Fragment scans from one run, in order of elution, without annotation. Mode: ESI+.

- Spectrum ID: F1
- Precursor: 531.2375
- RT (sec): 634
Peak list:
263.132 17
235.143 10
135.082 7
133.066 18
120.088 6
119.121 11
119.085 100
118.087 7
118.071 5
103.061 5

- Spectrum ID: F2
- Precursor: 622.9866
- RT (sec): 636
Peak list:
558.016 35
541.010 13
540.006 100
477.989 38
475.995 22
455.988 17
415.971 19
413.974 15
393.971 23
331.954 12

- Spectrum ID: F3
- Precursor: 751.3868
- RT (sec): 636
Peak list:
749.265 11
439.198 9
438.194 33
437.193 100

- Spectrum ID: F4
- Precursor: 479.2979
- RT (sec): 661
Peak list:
434.202 15
433.215 10
361.228 9
299.061 16
294.175 13
274.109 10
273.145 68
252.160 18
251.161 100
225.039 10

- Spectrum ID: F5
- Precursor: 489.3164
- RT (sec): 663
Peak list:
444.348 41
286.274 22
268.261 37
168.068 16
144.063 33
138.054 100
136.061 13
127.064 11
126.055 42
121.101 11

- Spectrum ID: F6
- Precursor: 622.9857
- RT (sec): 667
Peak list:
558.017 35
541.006 14
540.006 100
477.989 42
475.995 29
455.983 20
415.974 15
413.978 20
393.969 29
331.953 12

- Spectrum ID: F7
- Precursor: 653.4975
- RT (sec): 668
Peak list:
413.342 11
396.324 11
395.326 100
378.318 11
294.956 11
233.182 11
147.118 21
133.104 12
130.087 11
129.102 43

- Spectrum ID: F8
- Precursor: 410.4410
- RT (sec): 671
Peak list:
408.211 74
242.281 68
224.169 63
172.019 63
171.011 81
165.090 56
158.192 100
157.039 63
121.102 78
95.088 59

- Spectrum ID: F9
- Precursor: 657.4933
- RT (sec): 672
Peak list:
400.322 16
399.321 80
382.316 18
381.308 85
367.289 17
364.282 20
336.292 25
163.108 37
145.096 100
128.070 65

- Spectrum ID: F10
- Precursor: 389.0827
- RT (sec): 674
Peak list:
300.063 19
299.060 48
283.032 13
227.021 35
226.041 23
225.041 100
224.068 11
223.063 26
207.030 15
167.049 15

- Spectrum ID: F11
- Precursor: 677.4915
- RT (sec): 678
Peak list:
549.455 74
535.441 30
421.300 100
420.322 29
419.325 99
349.124 33
197.076 41
153.064 30
151.086 45
127.077 29

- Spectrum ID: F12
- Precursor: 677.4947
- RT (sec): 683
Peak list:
659.491 26
549.447 99
548.432 21
547.431 59
420.323 34
419.323 100
419.282 41
401.278 49
153.064 83
151.084 95

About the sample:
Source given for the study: Colostethus panamansis
Mass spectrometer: maXis
Study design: Bacterial isolates cultured from the skin of Panamanian rocket frogs were extracted and profiled by LC-MS/MS to map metabolites onto a 3D frog model. Isolates come from dorsal and ventral body regions of four frogs. Controls include an R2A medium blank and pure compounds.
Setting: dorsal skin
Extract: ethyl acetate
Medium: R2A broth
Data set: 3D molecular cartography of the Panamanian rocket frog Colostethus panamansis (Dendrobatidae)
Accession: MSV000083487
